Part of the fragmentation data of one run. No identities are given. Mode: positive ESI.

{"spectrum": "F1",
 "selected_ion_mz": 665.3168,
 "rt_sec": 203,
 "mz_array": [622.029, 136.073, 129.102, 110.070, 197.167, 253.091, 533.229, 268.123, 215.135, 101.068, 156.010, 366.147, 628.335, 183.071, 120.079, 169.130, 423.203, 157.111, 298.134, 137.077, 281.150, 285.017, 201.125, 240.139, 519.739, 200.139, 251.099, 225.179, 132.127, 384.165, 523.790, 531.283, 509.223, 187.015, 195.116, 242.180],
 "intensity_array": [100, 66, 56, 38, 35, 27, 25, 23, 23, 22, 22, 22, 22, 21, 21, 21, 19, 19, 19, 19, 19, 18, 18, 18, 17, 17, 17, 16, 16, 16, 16, 16, 16, 16, 16, 16]}

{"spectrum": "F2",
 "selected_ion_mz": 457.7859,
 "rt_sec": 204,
 "mz_array": [129.102, 147.112, 140.070, 171.112, 130.086, 260.195, 212.102, 143.117, 228.133, 184.107, 173.127, 185.090, 120.079, 416.282, 256.164, 299.206, 294.146, 327.202, 382.205, 194.092, 311.170, 136.076, 202.116, 167.081, 383.193, 312.157, 201.122, 293.157, 242.187, 185.164, 183.112, 261.196, 266.152, 230.115, 195.079, 295.141],
 "intensity_array": [100, 79, 64, 57, 53, 52, 43, 42, 41, 35, 33, 31, 30, 30, 29, 29, 29, 27, 26, 25, 22, 22, 18, 18, 18, 17, 17, 17, 17, 16, 16, 16, 15, 15, 13, 13]}

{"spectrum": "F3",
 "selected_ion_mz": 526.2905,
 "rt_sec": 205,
 "mz_array": [129.101, 110.071, 136.074, 187.105, 217.082, 215.141, 226.087, 120.078, 244.167, 272.087, 187.142, 235.111, 227.102, 175.119, 130.051, 183.143, 147.072, 312.127, 237.122, 141.102, 171.111, 106.050, 503.787, 101.071, 256.139, 299.162, 231.094, 244.130, 425.213, 183.078, 243.137, 214.192, 112.088, 159.092, 268.164, 251.103],
 "intensity_array": [100, 51, 37, 35, 34, 32, 32, 31, 30, 29, 28, 28, 28, 25, 25, 25, 24, 24, 24, 24, 23, 23, 23, 22, 22, 22, 22, 22, 22, 21, 21, 21, 21, 21, 21, 21]}

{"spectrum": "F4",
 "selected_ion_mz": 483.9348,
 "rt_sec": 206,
 "mz_array": [110.071, 171.148, 156.076, 129.102, 266.159, 171.111, 228.133, 209.102, 158.092, 186.087, 481.261, 199.142, 257.123, 319.139, 299.207, 187.091, 141.065, 157.095, 172.154, 267.163, 192.075, 337.197, 143.116, 181.107, 136.074, 229.137, 155.117, 166.061, 357.191, 299.175, 325.178, 120.079, 155.086, 193.076, 212.139, 447.236],
 "intensity_array": [100, 95, 72, 67, 47, 44, 41, 38, 36, 32, 31, 31, 27, 26, 26, 23, 22, 20, 19, 18, 17, 17, 17, 17, 17, 16, 16, 16, 16, 16, 16, 15, 15, 14, 14, 14]}

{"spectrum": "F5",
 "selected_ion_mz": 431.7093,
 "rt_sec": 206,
 "mz_array": [227.103, 199.107, 129.101, 260.194, 104.054, 261.088, 110.071, 147.111, 175.118, 130.087, 358.136, 185.092, 366.188, 120.079, 246.092, 200.138, 173.094, 136.074, 243.077, 169.134, 221.093, 167.081, 262.094, 357.125, 186.089, 201.063, 233.094, 169.094, 155.083, 127.052, 152.074, 260.105, 310.155, 171.037, 196.046, 270.185],
 "intensity_array": [100, 61, 47, 40, 33, 32, 28, 27, 26, 25, 24, 24, 22, 19, 19, 18, 17, 16, 16, 15, 15, 15, 15, 14, 14, 14, 14, 13, 13, 13, 13, 12, 12, 11, 11, 11]}

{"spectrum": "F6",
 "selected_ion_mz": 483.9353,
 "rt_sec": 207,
 "mz_array": [171.148, 110.071, 156.076, 129.102, 266.160, 186.087, 228.133, 199.143, 209.102, 319.140, 248.151, 257.124, 183.113, 141.065, 157.097, 120.080, 181.109, 481.256, 171.112, 169.060, 136.077, 172.150, 192.076, 482.260, 254.149, 322.184, 143.118, 299.168, 394.186, 301.127, 429.223, 200.141, 448.230, 185.128, 156.013, 269.123],
 "intensity_array": [100, 76, 55, 52, 44, 38, 38, 38, 34, 25, 20, 19, 19, 19, 19, 16, 16, 15, 15, 15, 15, 13, 13, 11, 11, 11, 11, 11, 10, 10, 9, 9, 9, 8, 8, 8]}

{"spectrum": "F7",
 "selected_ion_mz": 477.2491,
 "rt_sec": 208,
 "mz_array": [129.104, 120.080, 110.071, 136.074, 169.098, 167.082, 207.151, 201.121, 198.082, 187.085, 215.135, 211.146, 266.148, 143.083, 121.083, 262.121, 380.194, 237.131, 285.014, 240.137, 185.083, 471.222, 112.089, 162.100, 214.164, 199.109, 339.205, 415.209, 190.106, 226.154, 396.882, 115.090, 328.827, 329.153, 367.181, 441.211],
 "intensity_array": [100, 68, 64, 58, 45, 42, 29, 29, 28, 27, 27, 26, 25, 25, 25, 24, 24, 24, 24, 23, 23, 22, 22, 22, 22, 21, 21, 21, 21, 21, 21, 20, 20, 20, 20, 20]}

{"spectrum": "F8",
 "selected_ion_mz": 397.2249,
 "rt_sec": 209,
 "mz_array": [248.161, 120.081, 129.101, 147.113, 130.084, 207.111, 181.098, 171.111, 349.211, 173.125, 359.192, 199.108, 230.147, 110.069, 282.146, 115.958, 121.083, 159.090, 182.097, 283.147, 300.153, 162.091, 144.080, 157.095, 204.136, 318.179, 264.132, 187.106, 183.114, 341.186, 155.078, 208.107, 231.151, 201.123, 178.104, 91.053],
 "intensity_array": [100, 84, 81, 62, 61, 56, 52, 46, 45, 43, 40, 31, 28, 28, 27, 26, 18, 18, 18, 17, 16, 16, 15, 15, 15, 15, 15, 14, 14, 14, 14, 14, 14, 13, 13, 13]}

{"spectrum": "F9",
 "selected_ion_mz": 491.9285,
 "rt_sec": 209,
 "mz_array": [244.164, 129.102, 147.112, 283.138, 414.232, 272.087, 226.154, 290.098, 301.151, 357.249, 302.137, 396.222, 102.055, 153.102, 370.171, 157.061, 171.113, 215.101, 187.106, 175.073, 147.076, 245.169, 186.125, 110.073, 268.090, 388.184, 199.071, 195.107, 389.160, 189.085, 401.128, 361.171, 136.076, 201.123, 227.135, 155.080],
 "intensity_array": [100, 59, 27, 21, 20, 19, 19, 17, 15, 14, 14, 14, 13, 13, 12, 12, 12, 11, 11, 10, 10, 10, 10, 9, 9, 9, 9, 9, 8, 8, 8, 7, 7, 7, 7, 7]}

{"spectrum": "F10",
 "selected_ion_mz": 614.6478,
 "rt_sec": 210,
 "mz_array": [129.103, 185.091, 158.099, 217.080, 173.129, 429.190, 325.187, 169.097, 201.122, 189.086, 241.126, 186.091, 353.223, 226.155, 288.161, 169.131, 228.135, 106.054, 576.780, 559.238, 349.204, 136.075, 461.273, 167.078, 212.105, 240.135, 325.161, 341.188, 370.674, 221.099, 287.174, 209.086, 227.110, 454.788, 348.184, 110.070],
 "intensity_array": [100, 86, 37, 37, 36, 30, 29, 29, 27, 26, 26, 25, 25, 24, 24, 24, 22, 22, 21, 21, 21, 20, 20, 20, 20, 20, 20, 20, 19, 19, 19, 18, 18, 18, 18, 18]}

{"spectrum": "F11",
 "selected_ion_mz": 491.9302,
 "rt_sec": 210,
 "mz_array": [244.164, 129.102, 147.111, 414.234, 290.097, 157.059, 370.171, 283.137, 186.122, 272.087, 396.222, 301.150, 102.055, 357.246, 187.107, 226.155, 245.169, 189.086, 217.082, 302.132, 185.163, 175.070, 130.086, 266.110, 110.072, 171.113, 153.101, 171.077, 136.076, 199.070, 388.183, 389.167, 397.220, 196.107, 203.066, 268.090],
 "intensity_array": [100, 80, 31, 29, 25, 23, 21, 21, 20, 18, 18, 17, 17, 17, 16, 16, 15, 13, 12, 12, 11, 11, 11, 10, 10, 10, 10, 9, 9, 8, 8, 8, 8, 8, 7, 7]}

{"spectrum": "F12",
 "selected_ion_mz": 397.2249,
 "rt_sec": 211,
 "mz_array": [110.070, 129.101, 159.091, 120.081, 115.960, 130.064, 157.062, 248.159, 209.100, 147.112, 173.126, 130.086, 136.078, 201.123, 349.206, 171.110, 199.107, 155.080, 178.128, 187.107, 349.958, 229.121, 270.912, 217.134, 131.078, 156.012, 138.068, 133.969, 207.110, 143.119, 270.140, 192.911, 175.120, 223.152, 115.051, 117.056],
 "intensity_array": [100, 81, 71, 64, 58, 54, 49, 46, 42, 39, 39, 37, 36, 34, 32, 31, 28, 27, 27, 27, 27, 26, 26, 26, 25, 25, 24, 24, 24, 23, 23, 23, 23, 23, 22, 21]}

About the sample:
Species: Homo sapiens
Instrument: maXis
Preparation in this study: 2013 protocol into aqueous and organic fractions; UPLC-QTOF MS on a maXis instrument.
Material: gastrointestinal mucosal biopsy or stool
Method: aqueous extract, maXis
Dataset: Human dataset
MassIVE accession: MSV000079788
